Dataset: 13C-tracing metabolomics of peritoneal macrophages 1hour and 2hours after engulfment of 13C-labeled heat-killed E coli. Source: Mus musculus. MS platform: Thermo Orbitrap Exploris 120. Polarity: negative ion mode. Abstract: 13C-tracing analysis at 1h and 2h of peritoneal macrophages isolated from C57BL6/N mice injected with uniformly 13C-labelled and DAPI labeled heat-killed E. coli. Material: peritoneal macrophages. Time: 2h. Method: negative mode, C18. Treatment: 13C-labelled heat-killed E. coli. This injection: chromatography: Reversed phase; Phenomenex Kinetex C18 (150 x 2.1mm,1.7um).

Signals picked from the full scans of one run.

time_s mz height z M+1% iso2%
35 251.881 6.9e4 - - -
35 73.029 6.2e4 - - -
35 382.550 1.5e5 - - -
35 171.947 1.4e5 - - -
35 189.004 8.7e4 - - -
35 218.078 6.6e4 - - -
35 274.141 5.9e4 - - -
35 232.094 2.0e5 - - -
35 191.067 2.0e5 - - -
35 180.860 9.1e4 - - -
36 201.802 5.6e5 - - -
36 214.049 3.0e5 - - -
36 193.816 2.3e5 - - -
36 205.083 1.5e5 - - -
36 133.992 1.4e5 - - -
36 304.034 8.0e4 - - -
36 161.057 7.1e4 - - -
36 104.035 5.3e5 - - -
36 292.036 4.2e5 - - -
36 131.046 3.7e5 - - -
36 472.055 3.3e5 - - -
36 242.080 1.6e5 - - -
36 175.072 1.5e5 - - -
36 156.866 1.5e5 - - -
36 384.037 1.2e5 - - -
36 216.099 1.0e5 - - -
36 266.946 8.1e4 - - -
36 88.040 4.6e5 - - -
36 74.025 3.5e5 - - -
36 125.007 2.0e5 - - -
36 302.101 1.9e5 - - -
36 108.012 1.2e5 - - -
36 239.077 1.1e5 - - -
36 130.051 8.8e4 - - -
36 316.117 8.6e4 - - -
36 453.073 8.3e4 - - -
36 125.005 7.9e4 - - -
37 208.985 3.0e5 - - -
37 116.973 2.9e5 - - -
37 118.051 2.6e5 - - -
37 390.963 2.3e5 - - -
37 93.021 1.4e5 - - -
37 287.008 9.7e4 - - -
37 448.922 8.6e4 - - -
37 202.120 7.5e4 - - -
37 335.068 6.5e4 - - -
37 295.050 3.9e5 - - -
37 83.025 2.3e5 - - -
37 213.049 1.6e5 - - -
37 132.030 1.5e5 - - -
37 259.982 1.4e5 - - -
37 207.999 1.3e5 - - -
37 115.040 1.1e5 - - -
37 369.022 8.9e4 - - -
37 71.014 5.6e5 - - -
37 225.062 5.1e5 - - -
37 104.954 4.9e5 - - -
37 164.957 4.0e5 - - -
37 101.024 3.8e5 - - -
37 118.970 3.6e5 - - -
37 319.095 3.5e5 - - -
37 254.926 2.7e5 - - -
37 356.001 2.6e5 - - -
37 161.046 2.6e5 - - -
37 120.012 2.5e5 - - -
37 119.035 2.5e5 - - -
37 252.947 2.4e5 - - -
37 341.985 2.2e5 - - -
37 273.998 2.0e5 - - -
37 423.988 1.7e5 - - -
37 414.043 1.7e5 - - -
37 143.035 1.7e5 - - -
37 157.012 1.7e5 - - -
37 156.028 1.6e5 - - -
37 288.014 1.6e5 - - -
37 327.970 1.5e5 - - -
37 428.059 1.4e5 - - -
37 151.061 1.4e5 - - -
37 186.038 1.2e5 - - -
37 244.898 1.2e5 - - -
37 325.045 9.9e4 - - -
37 131.035 8.5e4 - - -
37 227.077 8.4e4 - - -
37 170.043 8.3e4 - - -
37 149.046 8.3e4 - - -
37 227.065 8.3e4 - - -
37 292.940 6.8e4 - - -
37 404.935 6.2e4 - - -
37 348.966 5.0e5 - - -
37 266.963 3.8e5 - - -
37 180.973 3.7e5 - - -
37 268.942 3.2e5 - - -
37 430.969 2.8e5 - - -
37 334.951 2.8e5 - - -
37 181.009 2.7e5 - - -
37 576.973 2.7e5 - - -
37 280.979 2.5e5 - - -
37 362.982 2.4e5 - - -
37 416.953 2.4e5 - - -
37 498.957 2.2e5 - - -
37 512.972 2.0e5 - - -
37 438.004 1.9e5 - - -
37 188.000 1.9e5 - - -
37 171.028 1.8e5 - - -
37 320.935 1.7e5 - - -
37 350.945 1.7e5 - - -
37 364.961 1.7e5 - - -
37 478.975 1.6e5 - - -
37 402.938 1.6e5 - - -
37 444.985 1.6e5 - - -
37 336.930 1.5e5 - - -
37 580.960 1.4e5 - - -
37 427.019 1.4e5 - - -
37 350.963 1.3e5 - - -
37 594.976 1.3e5 - - -
37 754.994 1.3e5 - - -
37 614.950 1.3e5 - - -
37 396.972 1.2e5 - - -
37 198.050 1.2e5 - - -
37 432.948 1.2e5 - - -
37 546.962 1.2e5 - - -
37 452.020 1.1e5 - - -
37 364.979 1.1e5 - - -
37 202.016 1.1e5 - - -
37 238.932 1.1e5 - - -
37 566.944 1.1e5 - - -
37 268.960 1.0e5 - - -
37 364.940 1.0e5 - - -
37 418.933 9.9e4 - - -
37 418.950 9.7e4 - - -
37 470.925 9.3e4 - - -
37 710.968 9.2e4 - - -
37 130.062 8.5e4 - - -
37 432.966 8.3e4 - - -
37 172.023 8.1e4 - - -
37 491.976 7.2e4 - - -
37 410.988 7.2e4 - - -
37 404.917 7.0e4 - - -
37 212.065 6.9e4 - - -
37 118.016 6.5e4 - - -
37 500.936 6.4e4 - - -
37 142.012 6.4e4 - - -
37 514.951 6.2e4 - - -
37 552.929 6.0e4 - - -
37 486.920 5.3e4 - - -
38 605.004 5.5e5 - - -
38 538.975 5.3e5 - - -
38 456.972 5.2e5 1 13 -
38 619.020 5.2e5 - - -
38 330.964 5.0e5 1 8 -
38 590.989 5.0e5 - - -
38 551.033 4.9e5 - - -
38 412.967 4.3e5 - - -
38 494.970 4.1e5 - - -
38 524.959 4.0e5 - - -
38 552.991 3.9e5 - - -
38 331.000 3.9e5 - - -
38 442.956 3.5e5 - - -
38 292.966 3.5e5 - - -
38 178.973 3.4e5 - - -
38 360.953 3.3e5 - - -
38 620.978 3.3e5 - - -
38 485.003 3.0e5 - - -
38 672.991 2.8e5 - - -
38 687.007 2.8e5 - - -
38 345.016 2.6e5 - - -
38 510.944 2.5e5 - - -
38 701.023 2.4e5 - - -
38 606.963 2.4e5 - - -
38 634.994 2.3e5 - - -
38 702.981 2.1e5 - - -
38 567.006 2.1e5 - - -
38 154.062 2.0e5 - - -
38 413.003 2.0e5 - - -
38 658.976 2.0e5 - - -
38 633.035 1.9e5 - - -
38 398.988 1.8e5 - - -
38 282.958 1.8e5 - - -
38 210.008 1.7e5 - - -
38 480.954 1.6e5 - - -
38 560.978 1.5e5 - - -
38 592.947 1.5e5 - - -
38 628.965 1.5e5 - - -
38 260.976 1.5e5 - - -
38 370.017 1.4e5 - - -
38 382.956 1.4e5 - - -
38 495.006 1.4e5 - - -
38 532.947 1.4e5 - - -
38 196.059 1.3e5 - - -
38 464.959 1.3e5 - - -
38 674.950 1.2e5 - - -
38 336.948 1.2e5 - - -
38 484.941 1.2e5 - - -
38 398.951 1.2e5 - - -
38 480.991 1.2e5 - - -
38 562.957 1.2e5 - - -
38 246.960 1.2e5 - - -
38 505.992 1.2e5 - - -
38 213.086 1.1e5 - - -
38 644.960 1.1e5 - - -
38 520.007 1.1e5 - - -
38 184.960 1.1e5 - - -
38 198.976 1.1e5 - - -
38 446.943 1.1e5 - - -
38 576.952 1.0e5 - - -
38 139.985 1.0e5 - - -
38 596.934 1.0e5 - - -
38 554.949 1.0e5 - - -
38 578.931 9.7e4 - - -
38 644.939 9.6e4 - - -
38 514.931 8.9e4 - - -
38 418.974 8.4e4 - - -
38 660.934 8.4e4 - - -
38 350.924 8.4e4 - - -
38 528.946 8.3e4 - - -
38 622.936 8.2e4 - - -
38 492.991 8.1e4 - - -
38 199.070 7.7e4 - - -
38 222.015 7.6e4 - - -
38 282.976 7.6e4 - - -
38 254.944 7.6e4 - - -
38 378.956 7.3e4 - - -
38 210.963 7.3e4 - - -
38 510.980 7.0e4 - - -
38 496.964 6.7e4 - - -
38 446.964 6.6e4 - - -
38 696.953 6.6e4 - - -
38 366.919 6.5e4 - - -
38 322.932 6.4e4 - - -
38 600.934 6.2e4 - - -
38 186.939 5.4e4 - - -
38 170.944 5.3e4 - - -
38 114.056 3.0e5 - - -
38 428.941 1.6e5 - - -
38 688.965 1.6e5 - - -
38 472.946 1.2e5 - - -
38 278.950 1.2e5 - - -
38 630.924 1.1e5 - - -
38 346.937 1.1e5 - - -
38 414.962 1.1e5 - - -
38 404.958 1.0e5 - - -
38 238.994 9.9e4 - - -
38 390.943 9.8e4 - - -
38 432.928 9.7e4 - - -
38 480.933 8.8e4 - - -
38 582.918 8.5e4 - - -
38 616.908 8.5e4 - - -
38 131.083 8.2e4 - - -
38 496.928 8.1e4 - - -
38 562.936 7.8e4 - - -
38 145.098 7.5e4 - - -
38 135.045 7.5e4 - - -
38 500.915 7.5e4 - - -
38 712.927 7.1e4 - - -
38 526.917 6.7e4 - - -
38 284.916 6.4e4 - - -
38 298.932 6.1e4 - - -
38 366.994 5.3e4 - - -
38 84.991 3.1e5 - - -
38 173.104 1.2e5 - - -
38 224.978 8.5e4 - - -
38 185.043 7.6e4 - - -
38 158.989 6.0e4 - - -
38 352.903 5.7e4 - - -
38 325.537 1.5e5 - - -
38 346.974 1.0e5 - - -
38 548.920 8.3e4 - - -
39 222.098 1.5e5 - - -
39 284.991 8.2e4 - - -
39 299.006 7.0e4 - - -
39 173.009 4.9e5 - - -
39 243.062 4.4e5 - - -
39 184.059 4.3e5 - - -
39 99.009 3.4e5 - - -
39 248.054 2.8e5 - - -
39 187.098 2.7e5 - - -
39 267.074 2.5e5 - - -
39 219.015 2.3e5 - - -
39 217.119 2.2e5 - - -
39 129.019 2.1e5 - - -
39 142.999 2.0e5 - - -
39 257.064 1.9e5 - - -
39 203.092 1.7e5 - - -
39 111.009 1.4e5 - - -
39 226.996 1.3e5 - - -
39 85.029 1.2e5 - - -
39 262.070 1.1e5 - - -
39 191.020 1.0e5 - - -
39 185.082 1.0e5 - - -
39 242.078 1.0e5 - - -
39 205.035 7.0e4 - - -
39 208.985 5.7e4 - - -
40 198.075 3.6e5 - - -
40 148.044 2.9e5 - - -
40 216.031 2.1e5 - - -
40 135.031 1.8e5 - - -
40 111.020 1.3e5 - - -
40 187.109 8.8e4 - - -
40 348.065 5.6e4 - - -
40 130.087 4.8e5 1 6 -
40 84.991 4.0e5 - - -
40 212.090 1.4e5 - - -
40 232.944 6.2e4 - - -
40 248.960 3.4e5 - - -
40 316.948 1.4e5 - - -
40 121.030 9.9e4 - - -
40 452.959 6.9e4 - - -
40 302.969 2.3e5 - - -
40 384.972 1.7e5 - - -
40 466.918 7.9e4 - - -
40 534.905 7.2e4 - - -
40 322.914 6.8e4 - - -
41 166.994 3.2e5 - - -
41 115.921 3.0e5 - - -
41 128.960 2.9e5 - - -
41 152.978 1.8e5 - - -
41 332.958 1.0e5 - - -
41 466.975 8.9e4 - - -
41 436.928 8.8e4 - - -
41 318.943 7.2e4 - - -
41 398.930 6.2e4 - - -
41 130.944 5.2e5 - - -
41 99.006 4.7e5 - - -
41 181.072 3.4e5 1 7 -
41 316.984 3.0e5 - - -
41 234.981 2.7e5 - - -
41 248.997 2.5e5 - - -
41 518.931 1.1e5 - - -
41 450.944 1.0e5 - - -
41 314.969 8.5e4 - - -
41 602.892 6.1e4 - - -
41 312.095 5.8e4 - - -
41 386.930 5.7e4 - - -
41 468.933 5.3e4 - - -
41 586.919 5.1e4 - - -
41 78.919 4.4e5 - - -
41 370.956 1.0e5 - - -
41 452.902 6.2e4 - - -
41 120.032 3.1e5 - - -
41 131.944 8.7e4 - - -
41 384.914 7.2e4 - - -
41 129.976 6.9e4 - - -
42 84.991 4.8e5 - - -
42 166.994 3.0e5 - - -
42 220.966 1.3e5 - - -
42 288.953 1.2e5 - - -
42 400.946 9.3e4 - - -
42 504.915 7.3e4 - - -
42 101.934 6.8e4 - - -
42 572.903 5.5e4 - - -
42 438.944 5.2e4 - - -
42 218.950 1.9e5 - - -
42 368.940 1.3e5 - - -
42 520.889 6.6e4 - - -
42 316.927 6.5e4 - - -
42 246.981 6.4e4 - - -
42 356.941 6.0e4 - - -
42 300.953 1.2e5 - - -
42 286.937 1.0e5 - - -
42 142.999 1.0e5 - - -
43 160.936 2.0e5 - - -
43 354.925 8.1e4 - - -
43 234.924 9.0e4 - - -
43 232.966 1.7e5 - - -
43 132.923 8.9e4 - - -
44 94.981 8.7e4 - - -
44 248.939 7.0e4 - - -
44 99.009 5.9e4 - - -
44 258.942 5.2e4 - - -
44 160.936 4.4e5 - - -
44 159.939 1.2e5 - - -
44 272.958 5.2e4 - - -
44 226.996 9.0e4 - - -
44 190.955 7.5e4 - - -
44 290.945 5.3e4 - - -
45 134.895 2.0e5 - - -
45 117.929 1.6e5 - - -
45 172.994 8.2e4 - - -
45 195.906 1.0e5 1 12 -
45 96.970 4.7e5 - - -
45 187.010 1.3e5 1 7 -
46 130.087 3.4e5 - - -
46 188.972 2.1e5 - - -
46 80.917 3.4e5 - - -
46 174.956 5.5e4 - - -
46 202.987 3.5e5 - - -
46 136.892 1.1e5 - - -
47 112.986 5.5e5 - - -
47 80.917 3.7e5 - - -
47 130.087 2.5e5 - - -
48 101.024 1.5e5 - - -
48 102.957 8.6e4 - - -
48 126.965 4.4e5 - - -
48 103.040 2.5e5 - - -
48 68.014 1.1e5 - - -
48 187.010 1.1e5 - - -
49 174.992 5.8e4 - - -
49 101.024 1.4e5 - - -
50 160.977 6.1e4 - - -
50 83.025 2.2e5 - - -
